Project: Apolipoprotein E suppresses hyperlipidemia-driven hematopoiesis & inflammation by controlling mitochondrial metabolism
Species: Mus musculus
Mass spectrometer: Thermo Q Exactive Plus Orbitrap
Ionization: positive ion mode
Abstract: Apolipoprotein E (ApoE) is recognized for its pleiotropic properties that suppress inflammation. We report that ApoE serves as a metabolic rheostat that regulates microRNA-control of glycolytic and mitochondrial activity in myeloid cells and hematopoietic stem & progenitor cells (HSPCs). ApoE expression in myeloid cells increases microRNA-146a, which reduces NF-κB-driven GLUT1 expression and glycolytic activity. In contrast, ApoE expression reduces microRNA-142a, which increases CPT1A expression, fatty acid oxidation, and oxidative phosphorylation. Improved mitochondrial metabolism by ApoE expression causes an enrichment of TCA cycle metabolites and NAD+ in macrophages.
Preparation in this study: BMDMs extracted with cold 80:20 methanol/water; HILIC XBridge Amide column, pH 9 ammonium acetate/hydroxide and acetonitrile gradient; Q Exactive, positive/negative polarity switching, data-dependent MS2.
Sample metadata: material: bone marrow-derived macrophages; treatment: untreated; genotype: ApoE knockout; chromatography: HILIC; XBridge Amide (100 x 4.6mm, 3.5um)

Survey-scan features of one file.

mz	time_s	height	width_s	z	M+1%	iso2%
422.036	823	1.8e5	21	-	-	-
426.991	823	7.0e4	17	-	-	-
295.150	823	3.5e4	26	-	-	-
405.009	825	3.8e4	17	-	-	-
278.063	825	3.4e4	26	-	-	-
532.187	827	6.9e4	10	-	-	-
129.055	827	2.9e4	21	-	-	-
612.126	828	9.5e4	10	-	-	-
64.018	828	5.0e4	19	-	-	-
184.080	830	8.7e4	24	-	-	-
228.037	834	2.6e5	16	-	-	-
325.092	834	1.6e5	17	-	-	-
367.139	834	1.5e5	12	-	-	-
288.058	834	1.4e5	17	-	-	-
244.011	834	1.3e5	17	-	-	-
264.014	834	1.0e5	23	-	-	-
347.074	834	1.0e5	17	-	-	-
304.032	834	6.8e4	12	-	-	-
279.988	834	6.6e4	17	-	-	-
389.121	834	4.8e4	10	-	-	-
105.046	834	4.7e4	57	-	-	-
282.041	834	4.6e4	21	-	-	-
326.014	834	4.3e4	17	-	-	-
369.056	834	4.3e4	14	-	-	-
262.051	834	4.2e4	14	-	-	-
310.040	834	4.0e4	16	-	-	-
301.970	834	3.6e4	10	-	-	-
125.000	834	3.4e4	14	-	-	-
285.996	834	3.3e4	19	-	-	-
364.044	834	3.2e4	12	-	-	-
266.011	834	3.0e4	16	-	-	-
357.122	834	2.8e4	14	-	-	-
185.071	835	7.1e4	17	-	-	-
606.084	835	6.9e4	10	-	-	-
323.068	835	6.0e4	14	-	-	-
284.032	835	5.3e4	17	-	-	-
294.155	835	3.7e4	69	-	-	-
89.071	835	3.5e4	123	-	-	-
206.045	835	3.5e4	9	-	-	-
266.064	835	3.4e4	12	-	-	-
136.097	835	3.0e4	40	-	-	-
307.090	835	2.8e4	17	-	-	-
174.132	837	2.9e4	57	-	-	-
162.951	841	2.9e4	23	-	-	-
261.037	842	3.1e4	7	-	-	-
290.146	844	7.9e4	14	-	-	-
433.121	844	6.1e4	14	-	-	-
120.966	847	1.1e6	50	-	-	-
599.186	847	1.1e5	12	-	-	-
148.087	847	3.1e4	64	-	-	-
149.128	853	2.6e5	17	-	-	-
262.140	853	8.7e4	16	-	-	-
449.077	856	3.7e5	10	1	13	7
598.067	856	2.1e5	9	-	-	-
465.052	856	9.7e4	10	-	-	-
404.025	856	7.1e4	28	-	-	-
471.059	856	6.0e4	12	-	-	-
244.191	856	3.0e4	31	-	-	-
183.113	856	2.9e4	45	-	-	-
483.014	858	8.9e4	12	-	-	-
83.063	858	6.1e4	52	-	-	-
487.033	858	3.9e4	9	-	-	-
485.010	858	3.6e4	9	-	-	-
405.009	858	3.0e4	7	-	-	-
393.286	858	2.8e4	19	-	-	-
375.223	863	6.5e4	10	-	-	-
114.893	867	3.9e4	97	-	-	-
573.949	872	3.6e4	12	-	-	-
360.127	872	3.3e4	71	-	-	-
140.082	872	3.1e4	28	-	-	-
272.095	872	3.0e4	19	-	-	-
545.959	874	3.9e5	24	-	-	-
189.135	874	3.0e5	17	-	-	-
242.642	874	2.1e5	12	2	32	-
205.155	874	1.1e5	29	-	-	-
586.976	874	1.1e5	19	-	-	-
484.276	874	1.0e5	10	-	-	-
572.997	874	5.7e4	21	-	-	-
508.033	874	5.4e4	15	-	-	-
226.085	874	3.6e4	139	-	-	-
346.071	874	3.4e4	36	-	-	-
137.107	874	2.9e4	82	-	-	-
170.093	874	2.7e4	19	-	-	-
529.986	875	1.1e6	21	1	11	3
525.029	875	8.3e5	21	1	14	-
175.109	875	2.3e5	15	-	-	-
551.967	875	1.8e5	21	-	-	-
589.992	875	1.2e5	15	-	-	-
444.031	875	9.7e4	24	-	-	-
546.999	875	8.6e4	19	-	-	-
87.092	875	4.1e4	52	-	-	-
189.058	875	3.7e4	59	-	-	-
65.013	875	3.4e4	29	-	-	-
162.112	875	3.4e4	55	-	-	-
344.113	875	3.3e4	88	-	-	-
210.074	875	3.2e4	29	-	-	-
273.167	875	3.2e4	102	-	-	-
243.082	877	3.2e4	19	-	-	-
269.107	877	3.0e4	43	-	-	-
570.998	879	4.4e5	21	1	23	-
206.027	879	2.4e5	133	1	11	-
260.185	879	9.1e4	17	-	-	-
589.009	879	8.2e4	21	-	-	-
260.183	879	8.0e4	19	-	-	-
551.951	879	7.3e4	19	1	46	-
218.186	879	6.8e4	36	-	-	-
214.647	879	6.2e4	12	-	-	-
558.159	879	6.0e4	9	-	-	-
631.018	879	4.9e4	17	-	-	-
314.170	879	4.3e4	91	-	-	-
183.113	879	3.6e4	10	-	-	-
133.097	880	6.7e5	38	-	-	-
744.081	880	3.5e5	10	1	21	-
175.110	880	3.2e5	32	-	-	-
175.126	880	2.0e5	19	-	-	-
199.999	880	1.5e5	43	-	-	-
175.129	880	1.3e5	27	-	-	-
567.939	880	1.2e5	22	-	-	-
682.112	880	1.1e5	15	-	-	-
207.078	880	7.9e4	29	-	-	-
261.194	880	7.7e4	15	-	-	-
200.997	880	7.6e4	40	-	-	-
196.004	880	7.2e4	19	-	-	-
84.057	880	6.6e4	100	-	-	-
649.021	880	5.7e4	24	-	-	-
263.032	880	4.7e4	21	-	-	-
202.056	880	4.6e4	21	-	-	-
508.041	880	4.5e4	15	-	-	-
589.922	880	4.3e4	19	-	-	-
175.204	880	4.3e4	26	-	-	-
186.043	880	4.1e4	29	-	-	-
282.179	880	4.1e4	9	-	-	-
432.280	880	3.6e4	29	-	-	-
547.958	880	3.6e4	15	-	-	-
257.109	880	3.6e4	15	-	-	-
87.055	880	3.6e4	118	-	-	-
243.074	880	3.2e4	21	-	-	-
287.092	880	3.2e4	59	-	-	-
280.121	880	3.2e4	31	-	-	-
124.076	880	2.9e4	26	-	-	-
120.081	880	2.9e4	49	-	-	-
338.145	880	2.9e4	45	-	-	-
181.020	880	2.8e4	22	-	-	-
583.913	882	4.5e4	17	-	-	-
323.040	882	3.5e4	19	-	-	-
646.995	882	3.4e4	14	-	-	-
704.091	882	2.9e4	14	-	-	-
98.975	882	2.9e4	17	-	-	-
123.055	884	1.2e6	10	-	-	-
179.128	884	1.0e5	20	-	-	-
260.044	884	5.0e4	22	-	-	-
425.044	884	4.7e4	55	-	-	-
64.017	884	4.5e4	38	-	-	-
546.963	884	4.4e4	17	-	-	-
207.124	884	3.1e4	78	-	-	-
357.249	886	1.1e6	20	1	15	-
197.101	886	8.0e5	19	1	7	-
176.116	886	5.6e5	32	-	-	-
190.163	886	5.2e5	26	-	-	-
213.075	886	2.5e5	19	-	-	-
199.001	886	1.6e5	38	-	-	-
219.083	886	7.4e4	19	-	-	-
640.044	886	6.7e4	7	-	-	-
235.057	886	6.5e4	14	-	-	-
175.103	886	3.5e4	7	-	-	-
185.165	886	3.5e4	95	-	-	-
142.034	886	3.4e4	41	-	-	-
208.025	886	3.2e4	97	-	-	-
200.043	887	3.3e4	29	-	-	-
368.184	887	3.2e4	9	-	-	-
105.046	889	3.7e4	9	-	-	-
175.093	891	6.0e4	22	-	-	-
174.132	891	3.1e4	38	-	-	-
189.123	891	2.9e4	60	-	-	-
132.065	891	2.9e4	27	-	-	-
556.137	892	1.1e5	8	-	-	-
180.063	892	2.9e4	9	-	-	-
134.117	892	2.8e4	10	-	-	-
175.111	894	3.4e5	32	-	-	-
348.070	894	3.9e4	113	-	-	-
651.113	896	3.4e5	14	-	-	-
130.097	896	1.7e5	32	-	-	-
147.118	896	1.6e5	21	-	-	-
158.092	896	1.2e5	32	-	-	-
673.097	896	1.2e5	12	-	-	-
654.107	896	9.5e4	22	-	-	-
252.144	896	7.2e4	22	-	-	-
653.112	896	6.2e4	14	-	-	-
376.100	896	5.2e4	12	-	-	-
68.239	896	4.9e4	8	-	-	-
170.093	896	4.6e4	15	-	-	-
332.056	896	3.4e4	14	-	-	-
102.066	896	3.1e4	92	-	-	-
68.128	897	3.8e5	10	-	-	-
175.113	897	3.6e5	20	-	-	-
134.100	897	5.0e4	34	-	-	-
119.118	897	4.8e4	26	-	-	-
129.102	899	6.8e5	36	1	5	-
175.116	899	6.1e5	10	-	-	-
68.127	899	1.9e5	12	-	-	-
